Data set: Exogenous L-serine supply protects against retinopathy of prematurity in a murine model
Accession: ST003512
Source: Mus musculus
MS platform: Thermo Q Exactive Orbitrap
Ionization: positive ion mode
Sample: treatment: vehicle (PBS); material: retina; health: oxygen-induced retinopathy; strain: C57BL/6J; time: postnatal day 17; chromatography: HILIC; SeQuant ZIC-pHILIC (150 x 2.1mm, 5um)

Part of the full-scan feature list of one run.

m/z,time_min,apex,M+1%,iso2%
190.0139,6.35,3.0e4,-,-
187.1258,6.35,2.3e4,-,-
148.0422,6.37,2.3e4,-,-
229.1539,6.39,7.3e4,-,-
338.3406,6.39,5.3e4,36,-
215.0478,6.39,3.6e4,-,-
220.0576,6.41,8.7e4,-,-
170.0806,6.41,3.7e4,-,-
174.1120,6.41,2.9e4,-,-
322.8464,6.41,2.5e4,-,-
257.1124,6.43,6.4e4,-,-
145.0140,6.43,4.3e4,-,-
166.0205,6.43,2.5e4,-,-
124.0756,6.45,2.3e4,-,-
221.1144,6.47,4.1e4,-,-
156.1014,6.47,2.8e4,-,-
276.1255,6.50,8.8e4,14,-
116.0706,6.50,5.9e4,-,-
203.1100,6.50,4.9e4,-,-
79.0421,6.50,3.2e4,-,-
419.3142,6.50,3.1e4,-,-
120.0556,6.50,2.7e4,-,-
136.0906,6.52,1.6e5,-,-
134.0711,6.52,3.7e4,-,-
188.1638,6.54,4.3e4,-,-
258.0730,6.56,1.3e5,14,-
145.9851,6.58,2.0e5,-,-
136.0896,6.58,1.7e5,-,-
136.0322,6.58,1.6e5,-,-
188.0368,6.58,1.0e5,-,-
182.0476,6.58,5.3e4,-,-
216.0319,6.58,3.5e4,-,-
234.0422,6.58,3.1e4,-,-
461.2092,6.58,3.0e4,-,-
258.1075,6.58,2.7e4,-,-
324.0905,6.58,2.6e4,-,-
149.0131,6.58,2.3e4,-,-
132.0110,6.58,2.3e4,-,-
271.0914,6.60,1.5e5,10,-
237.9103,6.60,1.1e5,-,-
